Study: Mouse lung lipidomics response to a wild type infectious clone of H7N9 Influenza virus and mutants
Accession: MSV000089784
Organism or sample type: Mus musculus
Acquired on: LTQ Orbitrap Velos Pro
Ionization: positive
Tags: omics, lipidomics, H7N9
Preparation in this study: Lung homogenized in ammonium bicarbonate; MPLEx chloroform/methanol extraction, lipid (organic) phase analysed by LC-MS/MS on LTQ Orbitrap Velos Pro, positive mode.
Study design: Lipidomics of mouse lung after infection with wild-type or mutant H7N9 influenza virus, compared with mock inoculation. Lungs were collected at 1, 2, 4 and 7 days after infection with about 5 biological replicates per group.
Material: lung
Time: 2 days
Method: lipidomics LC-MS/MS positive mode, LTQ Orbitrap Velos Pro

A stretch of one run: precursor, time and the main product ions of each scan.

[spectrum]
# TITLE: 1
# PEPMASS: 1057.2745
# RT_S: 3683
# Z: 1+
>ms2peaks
355.1268, 100.0
372.2065, 87.8
373.1392, 85.5
371.0678, 79.3
356.1391, 78.1
447.1334, 73.1
357.0952, 58.9
1041.9153, 58.6
429.2033, 57.8
446.1622, 53.2
341.0773, 49.8
445.1946, 49.7
430.1223, 48.3
267.0411, 48.3

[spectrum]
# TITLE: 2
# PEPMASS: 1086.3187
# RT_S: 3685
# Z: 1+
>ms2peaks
1037.3168, 100.0
355.0905, 51.6
429.1768, 33.7
1051.3735, 29.8
503.1261, 26.4
281.0465, 18.0
341.0344, 14.8
371.1301, 9.9
1036.0896, 9.0
519.2256, 8.6
1068.9502, 8.0
577.2598, 5.7
445.2131, 5.4
267.0571, 4.6

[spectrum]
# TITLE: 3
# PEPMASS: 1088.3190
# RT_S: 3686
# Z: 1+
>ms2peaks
1039.2343, 100.0
1053.3584, 33.0
355.0594, 26.8
356.9908, 20.2
429.2417, 18.7
504.1577, 18.6
1038.0446, 17.9
356.1358, 12.9
431.1589, 11.0
503.1929, 10.7
281.1327, 10.0
505.1304, 8.8
430.1553, 8.5
578.2776, 6.2

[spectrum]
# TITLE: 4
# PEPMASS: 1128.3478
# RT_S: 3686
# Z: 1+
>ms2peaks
1069.9270, 100.0
836.6367, 81.4
790.1736, 68.5
1111.2123, 67.8
866.8793, 56.3
429.2429, 55.5
956.8662, 55.0
372.2885, 50.4
355.0861, 43.5
1069.0983, 42.7
706.4932, 42.1
712.1934, 41.8
657.3634, 41.4
989.8906, 39.1

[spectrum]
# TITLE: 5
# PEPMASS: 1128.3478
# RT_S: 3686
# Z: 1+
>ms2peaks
1110.1111, 100.0
429.3604, 52.0
1096.4365, 41.6
1111.0623, 37.2
699.0513, 35.4
1060.9874, 30.9
1068.0840, 30.3
684.9209, 29.4
863.8125, 26.7
1068.9795, 25.0
1032.8613, 24.0
810.6409, 24.0
938.6686, 22.4
498.2737, 22.0

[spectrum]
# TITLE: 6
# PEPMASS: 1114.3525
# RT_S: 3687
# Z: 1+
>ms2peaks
355.0749, 100.0
429.1364, 64.6
1038.3553, 55.7
356.0781, 48.3
504.1909, 39.5
430.0502, 38.8
281.1075, 37.7
503.2189, 37.2
1052.4155, 35.3
1037.5599, 18.0
282.0496, 16.5
371.1260, 16.0
341.0886, 15.8
267.0742, 13.0

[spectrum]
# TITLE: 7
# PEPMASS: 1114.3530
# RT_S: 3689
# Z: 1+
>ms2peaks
355.0355, 100.0
429.0482, 58.3
503.0860, 52.2
1051.3380, 32.0
281.1139, 29.2
1037.3942, 28.8
341.0123, 25.0
371.1387, 18.7
445.1074, 16.7
267.0743, 10.6
1036.7515, 9.8
577.1691, 8.4
1012.6155, 7.8
799.2461, 7.4

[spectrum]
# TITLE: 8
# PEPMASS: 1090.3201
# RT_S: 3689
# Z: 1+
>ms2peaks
1041.4103, 100.0
1055.3762, 43.3
355.1862, 24.6
431.2073, 23.4
1040.5175, 22.2
357.2205, 19.7
358.1407, 17.6
1039.7512, 14.1
430.1631, 13.1
507.1551, 11.8
282.1368, 11.7
580.1415, 9.2
429.1658, 8.7
505.1685, 8.3

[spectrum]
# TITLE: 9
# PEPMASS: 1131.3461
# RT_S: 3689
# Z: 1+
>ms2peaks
944.8606, 100.0
1088.4989, 78.8
706.1631, 73.8
619.6854, 55.4
775.6710, 54.7
685.5413, 53.9
803.6930, 44.8
398.1084, 43.0
836.1007, 41.0
312.8374, 37.0
1000.6655, 36.9
1071.1957, 36.2
1055.7930, 35.9
1067.9501, 35.0

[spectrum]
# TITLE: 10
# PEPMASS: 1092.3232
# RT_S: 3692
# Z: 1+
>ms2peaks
1092.3270, 100.0
1043.2203, 0.8

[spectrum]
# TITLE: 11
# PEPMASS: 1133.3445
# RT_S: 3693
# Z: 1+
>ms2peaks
1115.2102, 100.0
904.8862, 48.6
1073.0436, 43.5
1069.9918, 39.5
875.7488, 36.1
613.6971, 34.2
1087.2345, 33.5
606.5375, 33.0
970.8119, 31.0
808.8070, 30.7
833.8889, 30.5
842.6597, 28.0
971.7462, 26.5
992.8478, 25.9

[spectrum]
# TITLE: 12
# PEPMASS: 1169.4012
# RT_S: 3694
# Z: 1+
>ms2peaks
1152.2123, 100.0
836.8246, 64.1
1153.0779, 52.3
1153.9684, 46.9
835.8496, 46.7
1095.9452, 45.5
1109.8191, 43.3
627.6953, 35.9
1113.8666, 35.7
907.7275, 34.4
953.7290, 32.9
810.7799, 32.5
586.5300, 29.1
696.8361, 27.7

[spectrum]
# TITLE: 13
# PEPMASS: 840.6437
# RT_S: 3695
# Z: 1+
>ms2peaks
655.6579, 100.0
184.0237, 67.7
780.6750, 14.5
781.6411, 6.0
184.8853, 4.6

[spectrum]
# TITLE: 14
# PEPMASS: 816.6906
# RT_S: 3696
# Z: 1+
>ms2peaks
184.0732, 100.0
185.0769, 24.7
186.0776, 12.9

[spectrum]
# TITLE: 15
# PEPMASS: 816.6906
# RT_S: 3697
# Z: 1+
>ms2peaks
183.9722, 100.0
184.9560, 31.6
798.7273, 15.3
185.9834, 14.1
773.5677, 11.6
797.8029, 9.4
757.5972, 8.4
816.6936, 8.0
675.5570, 5.3
756.6285, 4.9

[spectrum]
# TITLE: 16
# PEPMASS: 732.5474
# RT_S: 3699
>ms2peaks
184.0224, 100.0
591.6304, 83.2
393.3114, 14.0
714.6487, 10.2
394.3303, 9.2
392.2810, 8.0
365.2520, 7.6
364.2700, 6.6
366.2689, 5.0
715.6710, 4.5

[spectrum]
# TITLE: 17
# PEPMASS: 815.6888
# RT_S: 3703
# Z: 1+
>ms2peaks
184.0326, 100.0
185.0287, 21.2
797.7742, 17.4
796.7432, 6.8
186.1123, 5.2

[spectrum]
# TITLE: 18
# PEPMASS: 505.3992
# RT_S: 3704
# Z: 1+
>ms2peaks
487.4653, 100.0
283.0334, 80.2
281.0274, 61.6
417.1690, 49.3
460.2997, 44.2
282.0596, 40.9
488.3708, 33.2
445.4254, 16.9
343.1288, 16.4
489.0971, 15.1
486.6511, 14.8
223.1171, 13.6
416.2673, 9.8
459.3911, 9.7

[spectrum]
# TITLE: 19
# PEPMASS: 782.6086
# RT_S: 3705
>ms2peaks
641.6401, 100.0
392.3247, 60.2
723.5856, 33.7
391.3843, 22.3
764.6742, 18.0
420.3611, 17.7
184.0323, 12.4
601.6840, 11.9
390.3225, 10.0
393.3081, 9.1
364.3047, 9.0
722.6050, 8.2
421.3664, 6.2
264.2572, 5.1

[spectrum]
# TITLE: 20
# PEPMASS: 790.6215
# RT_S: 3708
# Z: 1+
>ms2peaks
183.9887, 100.0
605.5559, 65.6
184.9613, 28.0
649.5576, 14.8
185.9794, 11.1
772.6908, 10.7
747.5172, 9.0

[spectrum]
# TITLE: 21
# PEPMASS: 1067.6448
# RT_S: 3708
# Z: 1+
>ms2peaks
899.4557, 100.0
955.5183, 96.4
843.3932, 91.6
787.3293, 19.2
1011.5800, 15.6
99.9396, 5.8

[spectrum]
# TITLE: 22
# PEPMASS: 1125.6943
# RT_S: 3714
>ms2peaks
1067.7495, 100.0
1108.1045, 27.9
1108.9012, 18.1
1107.1508, 16.3
969.9412, 7.5
1027.7031, 6.5
517.4647, 6.0
1090.5133, 5.9
1068.8408, 5.7
751.8029, 5.7
835.6895, 5.3
1064.6732, 5.2
813.7069, 4.8
810.7980, 4.5

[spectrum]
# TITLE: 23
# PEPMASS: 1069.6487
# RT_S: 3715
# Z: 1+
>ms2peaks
845.3998, 100.0
844.3967, 59.7
789.3365, 51.8
901.4622, 41.4
788.3331, 39.0
957.5251, 19.6
900.4588, 16.3
732.2698, 11.2
733.2748, 10.3
843.3963, 8.8
787.3299, 7.7
93.9334, 5.8
956.5196, 4.8

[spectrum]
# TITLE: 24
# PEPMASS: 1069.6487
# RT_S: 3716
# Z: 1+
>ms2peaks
1013.6482, 100.0
1012.6970, 18.2
957.6055, 14.7
956.6749, 4.8
1014.6405, 4.5

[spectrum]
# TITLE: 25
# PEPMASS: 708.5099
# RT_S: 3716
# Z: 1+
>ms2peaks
551.3273, 100.0
495.2652, 78.6
607.3900, 49.9
184.0730, 13.7
663.4524, 9.0
439.2021, 5.4

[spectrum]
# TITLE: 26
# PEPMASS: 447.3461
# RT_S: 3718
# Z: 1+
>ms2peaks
289.0944, 100.0
141.0607, 70.0
307.1791, 30.8
85.0807, 18.3
99.0619, 15.6
287.9909, 5.8
148.9317, 5.2
431.0934, 4.3

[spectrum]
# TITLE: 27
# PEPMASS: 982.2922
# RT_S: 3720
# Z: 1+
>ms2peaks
836.7938, 100.0
835.7871, 96.6
355.0356, 58.4
445.0703, 50.1
371.1215, 43.5
429.0916, 32.9
341.0295, 27.8
281.0188, 26.8
964.8442, 23.9
431.1104, 17.1
963.8583, 15.3
519.2474, 14.2
503.1508, 14.1
922.6577, 11.0

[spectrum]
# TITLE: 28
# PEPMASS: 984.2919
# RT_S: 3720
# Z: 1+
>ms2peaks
371.1061, 100.0
355.1895, 69.0
966.9594, 65.2
966.0300, 59.8
837.8105, 53.5
445.1584, 53.1
433.3159, 45.6
341.2217, 38.6
431.1802, 38.2
921.9067, 31.6
429.1273, 27.0
267.1452, 25.6
838.7653, 24.6
283.1101, 24.3

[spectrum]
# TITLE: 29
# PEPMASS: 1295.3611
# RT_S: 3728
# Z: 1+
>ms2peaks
1261.3623, 100.0
1236.1597, 34.1
1260.3938, 22.7
891.3600, 16.2
655.2875, 11.7
1022.8448, 11.5
1245.4965, 11.5
341.0960, 11.4
281.0601, 11.3
877.0186, 11.3
801.2158, 9.9
1180.5796, 9.2
1172.9619, 9.2
643.6107, 8.6

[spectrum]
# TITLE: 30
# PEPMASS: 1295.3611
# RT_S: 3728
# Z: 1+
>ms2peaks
1260.4702, 100.0
1113.8892, 32.9
1244.3682, 31.8
355.0834, 31.4
810.5675, 28.8
429.1284, 24.4
445.1151, 22.5
997.4858, 20.5
1259.7191, 16.5
356.1825, 15.4
1149.8488, 14.1
957.6403, 14.0
281.0401, 13.3
405.4443, 11.6

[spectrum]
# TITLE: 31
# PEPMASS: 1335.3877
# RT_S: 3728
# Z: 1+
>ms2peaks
855.0745, 100.0
1258.1826, 94.6
1275.5060, 86.6
1069.4862, 78.5
1264.1349, 64.9
1149.1641, 64.6
327.0469, 61.4
749.6401, 55.3
1318.7515, 41.8
1248.3517, 30.5
393.4235, 25.4
922.2965, 21.0
647.7314, 15.6

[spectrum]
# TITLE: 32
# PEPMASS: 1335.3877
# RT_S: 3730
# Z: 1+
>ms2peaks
1317.3767, 100.0
1275.4686, 53.0
1318.1514, 52.3
1009.0574, 51.2
889.5193, 49.9
808.8193, 47.3
982.2220, 42.8
541.5001, 39.4
911.4100, 37.1
1073.1410, 36.6
1279.9777, 30.3
849.5500, 28.6
1279.1541, 28.0
798.5822, 26.8

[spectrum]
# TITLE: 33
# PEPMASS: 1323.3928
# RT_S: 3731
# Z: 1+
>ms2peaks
429.3072, 100.0
1260.8615, 45.6
503.1958, 40.7
1261.5140, 38.3
415.1040, 28.1
372.1590, 26.8
356.1663, 25.0
416.2516, 24.9
445.0908, 23.6
504.1078, 22.3
431.4011, 22.2
446.1826, 21.7
417.4744, 20.7
355.3098, 20.6

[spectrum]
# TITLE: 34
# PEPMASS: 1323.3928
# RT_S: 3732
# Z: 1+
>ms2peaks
1260.2756, 100.0
355.0971, 93.8
429.1121, 67.9
430.0619, 62.8
504.1748, 28.2
281.0789, 28.0
503.1445, 26.3
370.7396, 22.6
356.0887, 20.5
324.9776, 19.2
341.1209, 17.0
1306.3060, 9.9
577.6487, 9.0
342.3738, 6.4

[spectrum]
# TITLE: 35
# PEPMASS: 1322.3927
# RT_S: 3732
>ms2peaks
1259.3906, 100.0
355.0225, 98.1
429.1417, 88.0
503.1741, 57.9
341.0334, 33.4
281.0572, 29.1
445.1962, 25.4
1258.4042, 15.9
415.1267, 13.6
325.1184, 13.2
651.2677, 12.2
371.1201, 9.9
369.2123, 9.3
963.4873, 7.0

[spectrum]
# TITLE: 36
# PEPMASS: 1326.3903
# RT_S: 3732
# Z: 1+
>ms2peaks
1263.3400, 100.0
429.1131, 71.0
431.0763, 67.0
430.1396, 66.4
356.0754, 59.6
341.0258, 48.4
357.1364, 42.9
505.2008, 41.6
504.2997, 39.1
445.2197, 29.1
371.1415, 28.9
372.1394, 28.8
431.9731, 23.9
811.8240, 21.4

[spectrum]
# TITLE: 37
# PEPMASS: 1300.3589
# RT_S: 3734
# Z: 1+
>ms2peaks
1265.3853, 100.0

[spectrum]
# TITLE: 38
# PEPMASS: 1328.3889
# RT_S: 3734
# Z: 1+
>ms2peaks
1265.5891, 100.0
343.2115, 51.0
1264.3634, 40.5
416.0155, 39.3
504.2190, 36.3
430.2139, 34.2
342.1057, 31.0
1111.9358, 30.6
356.1414, 30.2
374.2736, 28.8
363.3198, 27.6
281.0634, 24.7
507.1445, 24.6
431.1882, 24.4

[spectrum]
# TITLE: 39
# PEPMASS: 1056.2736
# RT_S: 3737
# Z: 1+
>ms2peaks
355.0227, 100.0
371.1463, 99.5
445.0415, 80.0
356.0188, 72.3
372.1375, 52.9
446.0702, 52.1
429.0549, 51.3
341.0259, 49.2
281.0863, 46.5
430.1216, 45.0
266.9654, 44.7
519.1935, 33.9
342.0103, 23.3
282.0695, 21.1

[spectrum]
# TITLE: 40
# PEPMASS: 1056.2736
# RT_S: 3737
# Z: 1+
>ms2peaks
355.0714, 100.0
371.0723, 90.3
445.1319, 78.2
429.0717, 56.4
341.0176, 42.7
280.9937, 39.2
266.9300, 31.0
519.1439, 23.8
503.1145, 20.3
325.0491, 16.6
251.0139, 11.5
415.2496, 6.3
356.0554, 5.8
248.9489, 5.8

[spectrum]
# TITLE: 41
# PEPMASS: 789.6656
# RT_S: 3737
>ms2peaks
184.0674, 100.0
185.0673, 21.8
771.7292, 14.0
186.0507, 5.6

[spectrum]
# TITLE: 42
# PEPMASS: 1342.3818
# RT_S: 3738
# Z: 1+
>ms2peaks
1326.4067, 100.0
1325.1198, 59.4
441.3591, 41.3
746.2621, 39.6
1011.8823, 37.4
490.1007, 35.4
1119.4246, 32.3
1242.6118, 30.5
1197.4789, 27.6
1282.2679, 27.0
872.8571, 20.9
381.2166, 19.4
1194.6993, 18.7
355.2208, 18.4

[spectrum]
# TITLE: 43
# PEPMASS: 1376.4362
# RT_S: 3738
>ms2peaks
1162.2079, 100.0
1254.1367, 88.5
1011.6133, 44.3
1318.2255, 40.9
1358.2720, 26.3
1243.6782, 10.8

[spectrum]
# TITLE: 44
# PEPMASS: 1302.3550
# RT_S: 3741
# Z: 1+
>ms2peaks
1302.3945, 100.0
1301.4424, 56.5

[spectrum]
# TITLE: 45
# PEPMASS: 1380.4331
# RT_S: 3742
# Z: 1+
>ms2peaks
1325.3827, 100.0
1177.9927, 96.4
929.7474, 84.4
1173.9534, 83.8
960.1117, 78.4
754.4854, 52.4
853.6071, 47.1
1362.2141, 32.5

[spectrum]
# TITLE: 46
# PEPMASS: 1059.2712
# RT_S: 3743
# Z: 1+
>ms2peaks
445.1850, 100.0
372.1890, 94.5
371.1143, 86.6
446.0895, 82.9
355.0278, 77.8
373.0991, 74.3
266.9209, 67.6
341.1149, 67.5
356.1501, 66.4
521.3574, 57.2
430.1381, 55.7
431.2204, 52.8
358.0877, 50.3
342.0620, 46.0

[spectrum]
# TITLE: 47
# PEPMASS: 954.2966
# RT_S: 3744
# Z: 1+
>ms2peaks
237.0789, 100.0
238.0796, 24.4
239.0754, 21.5
311.0995, 5.6
163.0598, 5.1
223.0614, 4.4

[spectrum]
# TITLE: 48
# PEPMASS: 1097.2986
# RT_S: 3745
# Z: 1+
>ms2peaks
1080.0455, 100.0
1039.8910, 69.2
836.7250, 57.4
809.8322, 49.2
787.6190, 43.7
835.7307, 42.2
1042.7855, 40.2
1038.7621, 36.3
966.0408, 33.3
1081.6827, 31.0
1062.0032, 26.7
1010.7057, 25.8
1008.0693, 23.9
569.4717, 23.8

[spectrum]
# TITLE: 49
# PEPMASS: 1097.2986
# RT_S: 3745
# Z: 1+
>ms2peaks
1079.1138, 100.0
1080.0742, 69.6
1064.7861, 36.5
835.6522, 35.4
1061.9658, 25.3
935.7340, 23.0
772.3802, 21.8
395.4199, 21.0
1021.5637, 20.5
963.6643, 18.2
787.3088, 18.1
825.6246, 17.1
1018.6200, 16.9
1067.3876, 16.8

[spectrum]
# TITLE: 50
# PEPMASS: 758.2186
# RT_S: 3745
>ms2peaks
299.0614, 100.0
281.0508, 89.8
359.0282, 62.6
415.0359, 62.2
184.0729, 60.0
149.0447, 58.3
355.0692, 57.7
341.0178, 40.8
429.0886, 38.5
221.0838, 38.4
225.0423, 22.6
503.1078, 17.0
239.0950, 15.6
344.9758, 10.8

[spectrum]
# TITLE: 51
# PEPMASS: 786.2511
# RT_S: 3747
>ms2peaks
184.0499, 100.0
726.6796, 54.3
727.5632, 17.8
644.8027, 16.3
767.7561, 11.1
725.8192, 9.1
645.6739, 8.2
602.6666, 6.6
503.0598, 6.6
184.8513, 6.5
768.7537, 5.7

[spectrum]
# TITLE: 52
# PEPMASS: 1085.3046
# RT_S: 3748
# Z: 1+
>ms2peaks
1068.0498, 100.0
356.0864, 61.1
835.8658, 59.5
357.0817, 48.4
604.5586, 46.4
429.0999, 45.9
1037.2604, 43.7
355.2269, 42.7
1069.0453, 34.3
267.0300, 33.9
340.8061, 33.4
341.8962, 33.4
445.1056, 30.7
459.2674, 29.7

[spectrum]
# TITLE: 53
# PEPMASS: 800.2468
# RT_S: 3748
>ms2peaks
184.0116, 100.0
659.6602, 61.2
781.7955, 19.5
782.8292, 10.8
740.6066, 8.1
184.9741, 7.6
757.6122, 5.3
658.6381, 4.1

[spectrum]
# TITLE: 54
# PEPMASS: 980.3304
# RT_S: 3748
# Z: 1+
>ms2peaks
903.2678, 100.0
962.9491, 82.7
503.1487, 72.2
429.2537, 70.5
962.1100, 65.1
835.7156, 49.2
281.0990, 42.8
599.7034, 35.3
794.2092, 31.0
600.5903, 28.6
630.6090, 28.3
355.1147, 27.6
340.9541, 25.8
921.8682, 24.8

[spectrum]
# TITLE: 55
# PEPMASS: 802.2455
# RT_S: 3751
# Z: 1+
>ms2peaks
184.0095, 100.0
759.6567, 65.8
660.6305, 51.9
661.5988, 32.1
371.1285, 10.9
783.8024, 10.7
659.7461, 9.1
185.0839, 8.3
758.5607, 6.6
678.6615, 6.5
784.8313, 6.1
679.6968, 5.7
742.6661, 5.6
355.0559, 5.4

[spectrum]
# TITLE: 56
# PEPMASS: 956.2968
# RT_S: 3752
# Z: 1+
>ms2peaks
900.4583, 100.0
899.4550, 82.3
844.3950, 19.5
843.3932, 18.1
823.4247, 5.8
100.0510, 5.6
788.3335, 5.4
824.4263, 5.3
99.9396, 4.8
787.3317, 4.3

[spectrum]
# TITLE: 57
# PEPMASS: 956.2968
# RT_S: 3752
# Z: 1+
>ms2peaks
900.5560, 100.0
899.5897, 94.2
907.2990, 21.2

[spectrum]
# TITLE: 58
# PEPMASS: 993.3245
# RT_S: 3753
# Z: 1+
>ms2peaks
975.8760, 100.0
974.8461, 93.6
390.2360, 67.6
493.3799, 57.0
811.8287, 48.9
935.8315, 45.0
933.6998, 41.7
976.8962, 41.0
934.8676, 38.8
829.6689, 36.7
711.2616, 33.9
809.7698, 33.4
830.9321, 27.9
511.4459, 27.1

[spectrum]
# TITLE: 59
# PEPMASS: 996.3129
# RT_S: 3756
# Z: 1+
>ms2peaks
445.2001, 100.0
371.1921, 92.8
355.1213, 56.6
429.1644, 50.5
977.9315, 40.5
341.1405, 39.9
389.2688, 28.9
813.8373, 26.8
978.8893, 26.4
267.0473, 19.3
281.0374, 16.6
935.8420, 15.9
936.8566, 15.4
810.8076, 14.2

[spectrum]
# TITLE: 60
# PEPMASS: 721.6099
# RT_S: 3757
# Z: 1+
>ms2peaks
184.0730, 100.0
185.0767, 14.5

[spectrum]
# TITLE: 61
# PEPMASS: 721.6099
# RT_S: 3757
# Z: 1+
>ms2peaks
184.0047, 100.0
184.9521, 23.8
661.4952, 20.3
676.6980, 11.4
703.5179, 10.3
580.4802, 9.3
597.6246, 8.4
578.5725, 7.3
704.5371, 4.8
623.4869, 4.4
658.7054, 4.4

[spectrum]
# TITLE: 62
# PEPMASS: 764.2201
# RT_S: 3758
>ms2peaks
184.0730, 100.0
185.0767, 13.2
301.0580, 5.7
149.0447, 5.6
283.0478, 4.1

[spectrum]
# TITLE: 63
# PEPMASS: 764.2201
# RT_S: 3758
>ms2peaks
184.0171, 100.0
507.1235, 60.6
282.9988, 52.3
508.1360, 30.5
509.1290, 30.1
283.9996, 28.2
433.1030, 28.0
284.9976, 26.0
432.0870, 22.7
506.1464, 22.2
431.0913, 20.2
282.0350, 19.2
185.0237, 16.8
281.0167, 16.5

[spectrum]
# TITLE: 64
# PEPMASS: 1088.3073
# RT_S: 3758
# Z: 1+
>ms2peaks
1069.9902, 100.0
1070.9760, 92.1
1028.0785, 66.9
356.1334, 63.9
431.1773, 56.4
461.4222, 49.1
1043.4214, 41.9
355.1868, 38.9
446.1918, 34.6
357.0572, 31.8
836.8483, 30.8
343.0291, 30.8
267.0693, 30.0
429.1746, 28.1

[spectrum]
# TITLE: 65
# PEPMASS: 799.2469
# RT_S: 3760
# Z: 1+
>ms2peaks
183.9999, 100.0
781.7965, 27.2
657.6633, 18.9
739.6785, 17.8
755.5217, 12.8
658.7555, 8.5
740.6392, 7.3
756.5568, 6.3
780.9562, 5.4
616.6903, 4.6

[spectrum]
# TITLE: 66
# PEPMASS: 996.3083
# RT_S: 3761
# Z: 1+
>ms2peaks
836.6898, 100.0
835.6991, 68.8
371.0428, 38.7
341.0732, 34.4
445.1159, 30.8
373.1479, 30.7
355.0122, 29.8
372.0630, 26.3
980.9290, 19.7
979.8481, 19.3
447.1722, 19.2
446.1059, 18.5
389.2688, 15.5
356.1153, 15.0

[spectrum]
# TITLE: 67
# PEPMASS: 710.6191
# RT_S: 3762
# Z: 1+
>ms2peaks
665.5190, 100.0
664.5173, 10.1
647.5612, 6.7
692.6293, 5.8

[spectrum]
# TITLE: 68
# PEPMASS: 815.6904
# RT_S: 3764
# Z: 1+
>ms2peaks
183.9919, 100.0
797.7513, 21.2
184.9853, 17.7
796.8282, 6.1
185.9728, 4.6

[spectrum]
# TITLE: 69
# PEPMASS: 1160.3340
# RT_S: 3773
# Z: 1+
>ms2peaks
1111.2750, 100.0
429.0543, 87.5
355.0224, 49.3
1125.3459, 38.7
503.1867, 28.6
280.9577, 15.7
341.0557, 14.5
371.0452, 12.2
445.0937, 12.0
1110.0563, 10.7
267.0367, 8.6
577.2267, 7.4
1142.0358, 5.8
1095.3702, 5.3

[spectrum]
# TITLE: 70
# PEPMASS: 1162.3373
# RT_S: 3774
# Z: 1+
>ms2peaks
1113.2662, 100.0
429.0505, 33.9
355.0492, 28.3
1127.3180, 26.9
430.0591, 23.2
1112.1632, 12.9
503.0761, 12.8
341.0710, 12.4
431.0317, 12.3
356.0106, 12.0
281.0266, 10.1
504.1901, 9.8
357.0556, 9.0
1126.7078, 8.0

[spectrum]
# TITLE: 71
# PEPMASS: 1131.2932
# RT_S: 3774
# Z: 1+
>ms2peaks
355.1299, 100.0
445.0866, 66.5
341.0893, 59.5
371.1043, 57.1
357.0371, 43.4
372.1657, 42.0
356.1158, 40.2
373.1476, 36.2
447.1175, 36.2
430.1303, 33.6
281.0487, 29.2
429.1382, 28.4
446.1394, 26.3
266.9708, 23.2

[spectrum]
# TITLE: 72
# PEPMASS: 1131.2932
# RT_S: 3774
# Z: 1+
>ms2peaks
355.0766, 100.0
445.1602, 95.2
371.1282, 77.2
429.1826, 58.0
356.0609, 54.1
372.0697, 52.2
341.0352, 46.1
281.1271, 39.1
446.1624, 38.7
430.1295, 33.2
342.0172, 21.2
267.0338, 21.1
267.9131, 20.4
503.3246, 20.1

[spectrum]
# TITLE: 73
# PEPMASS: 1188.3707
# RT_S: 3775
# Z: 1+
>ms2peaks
429.1208, 100.0
355.1588, 84.3
430.1626, 56.8
281.0523, 38.3
341.0487, 38.1
1126.4662, 37.2
356.1548, 33.8
1112.4104, 32.2
504.2116, 28.7
503.2534, 20.0
445.2161, 17.7
1111.7100, 13.0
342.1028, 12.1
282.0217, 11.8

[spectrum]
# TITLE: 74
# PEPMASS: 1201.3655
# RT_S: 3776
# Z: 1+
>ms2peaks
1144.2638, 100.0
898.7286, 90.9
936.7478, 74.7
726.0713, 69.3
868.7089, 68.7
810.5198, 63.4
989.7610, 58.5
681.7228, 49.6
730.7164, 47.7
996.1293, 46.1
790.6089, 46.0
1142.2524, 43.8
825.6533, 39.5
651.6127, 39.2

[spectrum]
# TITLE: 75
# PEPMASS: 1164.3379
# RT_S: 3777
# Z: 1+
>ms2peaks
1129.3729, 100.0
1115.4246, 94.3
431.2621, 46.6
430.1041, 40.4
429.2281, 39.4
1114.7612, 29.5
505.2673, 24.3
357.1445, 21.7
355.0693, 20.3
356.2464, 16.1
342.0740, 15.9
1113.7017, 13.3
266.9953, 13.3
283.1240, 11.6

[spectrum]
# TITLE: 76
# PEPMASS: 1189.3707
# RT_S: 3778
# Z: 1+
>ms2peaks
355.0588, 100.0
1128.3131, 96.4
431.1295, 85.2
429.0863, 82.1
356.0323, 74.9
1114.3430, 73.2
430.1714, 65.2
357.0624, 36.1
281.0861, 31.3
1113.6302, 28.2
340.9214, 27.5
267.0980, 23.6
343.0038, 21.2
432.1978, 20.2

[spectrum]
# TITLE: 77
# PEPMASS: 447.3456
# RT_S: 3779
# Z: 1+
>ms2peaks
289.0766, 100.0
141.0347, 66.1
307.1462, 27.1
85.0779, 16.6
99.0830, 15.8
148.9929, 5.7
431.1240, 5.2

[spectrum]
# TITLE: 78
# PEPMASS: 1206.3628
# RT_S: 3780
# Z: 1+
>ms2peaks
1188.2477, 100.0
892.1583, 89.9
799.1016, 81.8
1023.3195, 71.6
778.7548, 69.1
429.2310, 65.3
1106.8422, 63.8
932.3983, 61.6
445.9834, 46.6
578.3976, 37.2
799.7327, 33.1
536.0314, 32.8
841.8821, 32.6
674.7180, 30.7

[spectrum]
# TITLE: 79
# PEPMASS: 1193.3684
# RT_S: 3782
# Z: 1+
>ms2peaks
431.1838, 100.0
357.1085, 86.0
432.1599, 73.8
430.1650, 64.6
429.1388, 54.3
1116.3763, 47.1
356.0986, 45.9
282.9486, 43.4
505.1395, 41.4
1115.4287, 36.3
1130.3300, 25.9
463.4105, 25.4
282.0822, 24.4
917.9673, 24.1

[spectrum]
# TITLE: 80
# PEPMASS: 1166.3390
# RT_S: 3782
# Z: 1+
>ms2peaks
1130.4883, 100.0
751.1686, 98.7
605.3002, 92.2
540.4691, 91.4
140.0839, 86.4
286.7135, 84.8
230.2380, 81.0
600.4196, 79.1
174.0064, 78.0
236.0653, 75.8
173.2110, 75.7

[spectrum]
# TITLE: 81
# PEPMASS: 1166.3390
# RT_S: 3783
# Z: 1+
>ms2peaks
1117.4049, 100.0
1131.3300, 36.0
432.1318, 21.9
357.0233, 21.8
1116.3732, 20.0
431.1243, 19.6
429.1002, 16.7
355.1907, 14.6
433.1486, 13.4
430.1272, 13.2
356.1636, 12.6
1101.3199, 11.2

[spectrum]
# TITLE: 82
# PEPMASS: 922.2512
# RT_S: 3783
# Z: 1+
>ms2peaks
237.0467, 100.0
311.1656, 15.3
371.0814, 12.3
355.0812, 10.4
429.2069, 10.0
445.1905, 8.7
207.0623, 7.4
607.2039, 7.0
519.2469, 6.5
340.9936, 6.4
459.1335, 6.2
385.2298, 5.6
533.1938, 4.3

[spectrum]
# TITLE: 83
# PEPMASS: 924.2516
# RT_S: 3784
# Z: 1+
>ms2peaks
237.0789, 100.0
238.0806, 16.4
239.0760, 12.9
223.0636, 10.1
773.9047, 6.4
223.7402, 5.4
426.9810, 5.2
757.8611, 5.2
322.7106, 5.2
895.7312, 5.1
195.2505, 4.9
339.8888, 4.8
582.1064, 4.7

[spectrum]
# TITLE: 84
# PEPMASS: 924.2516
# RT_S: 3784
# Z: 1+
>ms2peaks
237.0341, 100.0
238.0312, 30.2
239.1056, 23.2
311.0626, 13.7
371.0741, 9.2
207.0831, 9.0
445.2462, 7.1
609.2820, 6.8
355.2002, 5.9
447.1134, 5.9
281.0447, 5.8
372.1858, 5.3
373.0548, 5.1
341.0139, 4.9

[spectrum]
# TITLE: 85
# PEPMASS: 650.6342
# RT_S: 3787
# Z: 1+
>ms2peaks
632.6286, 100.0
594.4285, 12.7
605.4994, 11.7
633.5301, 9.2
587.5369, 5.5
590.5514, 4.3

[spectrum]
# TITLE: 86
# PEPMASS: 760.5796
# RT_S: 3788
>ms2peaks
184.0194, 100.0
619.7004, 34.5
505.1369, 17.7
281.0565, 13.7
742.7578, 12.6
393.3158, 11.7
392.3210, 8.8
504.2255, 7.8
283.0528, 7.6
431.1093, 7.4
503.1897, 7.0
394.3162, 5.9
365.3468, 5.8
282.0403, 5.4

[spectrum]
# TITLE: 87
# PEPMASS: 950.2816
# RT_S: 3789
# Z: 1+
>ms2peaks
891.7921, 100.0
934.0187, 96.2
933.1390, 88.3
832.6287, 56.0
669.5105, 28.5
811.8579, 26.2
322.0258, 25.1
863.0492, 22.9
833.7914, 19.5
821.6172, 19.2
934.8569, 19.0
614.8932, 18.3
916.0414, 18.0
890.0872, 17.9

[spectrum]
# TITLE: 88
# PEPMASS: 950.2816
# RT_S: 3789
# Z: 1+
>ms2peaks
810.8126, 100.0
932.8531, 79.6
931.8943, 76.7
889.9718, 30.0
890.7203, 28.9
577.4734, 25.9
578.6871, 24.1
590.4982, 24.0
873.2743, 20.4
914.0508, 19.7
616.6575, 19.6
683.7039, 19.5
768.0143, 18.9
863.7267, 18.3

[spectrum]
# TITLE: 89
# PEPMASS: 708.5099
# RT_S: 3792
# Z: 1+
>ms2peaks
551.3271, 100.0
495.2653, 68.9
607.3898, 55.4
184.0728, 13.1
663.4516, 9.7
439.2015, 5.4

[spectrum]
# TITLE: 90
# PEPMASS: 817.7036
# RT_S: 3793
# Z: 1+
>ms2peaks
183.9834, 100.0
184.9848, 23.3
799.7721, 16.0
185.9998, 11.4
798.7423, 7.9
758.5753, 6.0
757.6412, 4.3

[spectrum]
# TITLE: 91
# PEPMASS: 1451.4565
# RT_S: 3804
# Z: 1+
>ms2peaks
851.6953, 100.0
1208.0531, 89.5
1254.8743, 87.7
1422.3796, 72.9
776.7073, 63.9
699.5433, 56.7
877.9260, 37.3
1338.0433, 25.9
1008.4395, 21.6
